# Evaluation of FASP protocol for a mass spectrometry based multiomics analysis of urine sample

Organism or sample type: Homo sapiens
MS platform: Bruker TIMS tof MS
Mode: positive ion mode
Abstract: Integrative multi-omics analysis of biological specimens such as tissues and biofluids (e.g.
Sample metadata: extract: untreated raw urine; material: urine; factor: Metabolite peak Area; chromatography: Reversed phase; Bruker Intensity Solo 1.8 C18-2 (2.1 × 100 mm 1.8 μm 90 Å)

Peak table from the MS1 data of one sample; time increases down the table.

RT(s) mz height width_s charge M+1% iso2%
203 257.110 4.1e3 26 - - -
203 241.109 2.5e3 13 - - -
205 294.096 3.7e3 14 - - -
206 130.048 1.7e3 22 - - -
206 305.066 2.2e3 16 1 23 -
206 287.055 1.8e3 15 - - -
207 245.157 6.0e3 12 1 13 -
207 323.076 4.3e3 23 - - -
208 258.057 8.1e3 24 1 14 -
210 365.169 5.8e3 14 1 19 -
210 240.047 2.8e3 14 - - -
210 345.057 1.8e3 22 1 37 -
211 46.065 2.2e3 24 - - -
211 148.058 3.5e3 22 - - -
212 166.047 5.4e3 27 - - -
212 174.121 8.5e3 20 1 13 -
212 209.064 2.0e3 22 - - -
213 227.074 8.5e3 20 - - -
213 242.154 7.5e3 73 - - -
213 166.070 2.2e3 12 - - -
213 239.147 1.9e3 4 - - -
214 182.065 9.2e3 20 - - -
214 275.120 5.4e3 21 1 14 -
214 168.111 5.1e3 10 - - -
214 181.069 5.1e3 23 - - -
214 305.093 3.4e3 19 - - -
215 157.070 4.8e3 24 - - -
216 185.064 9.1e3 21 1 12 -
216 148.037 6.6e3 27 - - -
216 327.075 2.2e3 22 1 17 -
216 114.064 1.9e3 11 - - -
216 167.053 2.4e3 19 - - -
217 261.095 2.6e3 11 - - -
219 182.126 6.4e3 20 - - -
219 364.059 5.6e3 36 - - -
219 359.104 3.7e3 23 - - -
219 342.077 3.3e3 25 - - -
220 301.081 1.9e3 15 1 34 -
223 330.114 3.4e3 16 - - -
224 283.136 1.9e3 7 - - -
226 238.152 6.2e3 11 - - -
226 499.109 5.4e3 24 1 24 -
228 303.065 3.6e3 19 - - -
228 145.047 7.5e3 24 - - -
228 321.077 5.0e3 17 - - -
228 167.068 3.2e3 16 - - -
228 236.111 3.0e3 9 1 21 -
228 60.080 1.8e3 22 - - -
229 159.063 1.9e3 14 - - -
229 164.072 3.6e3 16 - - -
230 259.089 4.5e3 21 1 17 -
230 343.059 3.9e3 22 - - -
232 378.134 3.6e3 23 - - -
232 374.125 3.5e3 17 - - -
232 238.090 2.5e3 12 - - -
232 85.027 2.3e3 8 - - -
232 385.123 5.4e3 11 1 18 -
233 258.105 9.3e3 14 1 18 3
233 383.089 3.2e3 23 - - -
234 515.203 4.5e3 7 1 30 6
234 215.100 2.4e3 21 - - -
235 112.049 6.8e3 10 - - -
238 289.146 2.4e3 26 - - -
238 187.105 2.3e3 18 - - -
240 233.110 6.0e3 21 1 14 -
241 226.152 2.7e3 10 1 24 -
250 196.094 2.2e3 13 - - -
252 267.130 7.7e3 15 - - -
253 527.561 3.2e3 8 3 84 -
254 412.118 2.1e3 20 1 34 -
254 287.083 3.3e3 28 - - -
257 420.119 6.4e3 27 1 19 -
258 442.101 2.6e3 24 - - -
259 221.061 2.9e3 39 - - -
259 245.008 2.2e3 18 - - -
263 284.016 5.7e3 29 - - -
263 264.031 3.1e3 33 1 20 -
264 185.089 3.4e3 16 - - -
265 171.085 9.4e3 29 1 11 -
265 523.062 7.5e3 25 1 26 -
265 484.216 3.6e3 3 - - -
265 152.054 2.0e3 7 - - -
266 443.106 4.6e3 16 1 23 10
266 204.061 2.6e3 11 - - -
266 175.084 8.4e3 15 1 16 -
266 199.080 7.8e3 17 1 10 -
266 489.887 3.2e3 3 3 84 -
266 165.052 2.9e3 18 - - -
266 380.150 1.9e3 7 1 30 -
267 156.062 3.3e3 20 - - -
267 130.063 5.7e3 18 - - -
267 136.074 4.2e3 31 - - -
267 217.033 3.2e3 26 - - -
267 158.058 3.1e3 8 - - -
267 201.019 2.9e3 7 - - -
268 204.083 3.8e3 12 - - -
268 218.025 1.8e3 13 - - -
269 218.045 3.7e3 15 - - -
269 157.074 3.6e3 11 - - -
269 53.038 2.0e3 9 - - -
269 479.072 2.1e3 10 - - -
270 342.114 2.4e3 8 1 22 -
270 160.095 2.0e3 11 - - -
270 121.063 1.9e3 8 - - -
270 492.195 2.9e3 6 1 20 -
270 402.174 2.4e3 5 1 29 -
270 230.110 2.3e3 9 1 20 -
271 217.014 2.5e3 10 - - -
271 245.073 2.0e3 11 1 25 -
271 508.894 3.9e3 4 1 14 -
271 142.084 2.4e3 11 - - -
271 342.144 2.2e3 4 - - -
271 762.837 1.8e3 4 2 104 -
273 535.217 6.7e3 4 - - -
273 195.074 4.5e3 7 - - -
273 265.082 3.3e3 7 - - -
273 284.095 2.4e3 7 - - -
273 218.078 5.5e3 7 - - -
273 471.702 5.3e3 3 2 49 -
273 85.027 4.4e3 6 - - -
273 471.952 4.0e3 4 - - -
273 234.040 3.6e3 11 1 13 -
273 86.059 2.4e3 9 - - -
273 127.037 2.3e3 8 - - -
273 57.033 1.9e3 3 - - -
274 212.100 8.0e3 11 1 16 -
274 628.600 3.9e3 3 3 102 -
274 283.136 2.6e3 9 - - -
274 231.157 2.3e3 15 - - -
274 433.139 2.0e3 7 - - -
274 270.152 4.9e3 6 - - -
274 168.061 3.8e3 8 - - -
274 182.126 2.1e3 6 - - -
274 369.037 2.1e3 12 1 21 -
275 347.152 4.7e3 8 1 20 -
275 607.597 3.6e3 3 3 81 -
275 248.100 2.5e3 4 - - -
275 210.073 2.0e3 10 - - -
275 229.170 4.9e3 8 - - -
275 260.055 4.6e3 9 - - -
275 332.141 3.3e3 12 1 22 -
275 509.221 3.2e3 3 - - -
275 322.081 1.8e3 16 - - -
276 295.119 4.9e3 4 1 20 -
276 250.071 4.0e3 4 - - -
276 386.107 3.1e3 4 1 15 -
276 116.069 3.0e3 8 - - -
276 227.147 2.2e3 4 - - -
277 316.092 6.0e3 6 1 18 -
277 302.131 2.7e3 11 - - -
277 819.361 2.4e3 4 2 55 -
277 314.129 2.3e3 10 - - -
277 351.661 2.1e3 7 - - -
277 254.158 2.1e3 3 - - -
277 180.099 1.9e3 18 - - -
278 567.755 3.5e3 4 2 35 -
278 567.505 3.1e3 3 2 63 -
278 255.141 1.9e3 4 - - -
278 265.126 2.4e3 5 - - -
279 139.048 5.3e3 6 - - -
279 214.141 3.3e3 6 - - -
279 445.085 4.0e3 5 1 28 -
279 320.141 2.7e3 6 1 24 -
279 274.088 2.6e3 9 - - -
279 580.254 2.5e3 4 3 86 -
279 435.202 2.4e3 5 2 34 -
279 455.123 1.8e3 6 - - -
280 334.084 2.5e3 7 1 29 -
280 489.260 2.1e3 4 - - -
280 148.058 1.7e3 10 - - -
281 300.072 4.9e3 5 1 22 18
281 448.151 3.9e3 5 1 24 -
281 542.241 3.7e3 3 3 70 -
281 812.857 2.5e3 3 2 70 -
281 322.139 1.9e3 7 - - -
282 209.042 6.7e3 5 1 19 -
282 249.050 5.3e3 8 1 14 -
282 230.110 4.2e3 7 - - -
282 522.483 2.0e3 4 2 65 -
282 352.112 2.0e3 8 - - -
282 356.129 1.8e3 9 1 40 -
282 227.052 6.6e3 5 1 16 -
282 150.089 2.9e3 6 - - -
282 696.308 2.2e3 4 3 106 -
283 438.102 9.0e3 10 1 22 10
283 203.046 3.9e3 8 - - -
283 60.080 2.9e3 12 - - -
283 240.033 6.8e3 6 1 9 -
283 110.058 2.6e3 6 - - -
283 146.051 2.1e3 7 - - -
283 192.030 1.9e3 7 - - -
283 426.058 1.7e3 10 - - -
284 244.151 7.8e3 5 - - -
284 112.074 5.5e3 6 1 14 -
284 259.071 4.2e3 7 - - -
284 53.038 4.0e3 6 - - -
284 308.149 3.9e3 5 1 25 -
284 332.087 3.5e3 5 - - -
284 292.198 2.9e3 3 - - -
284 269.084 1.9e3 6 - - -
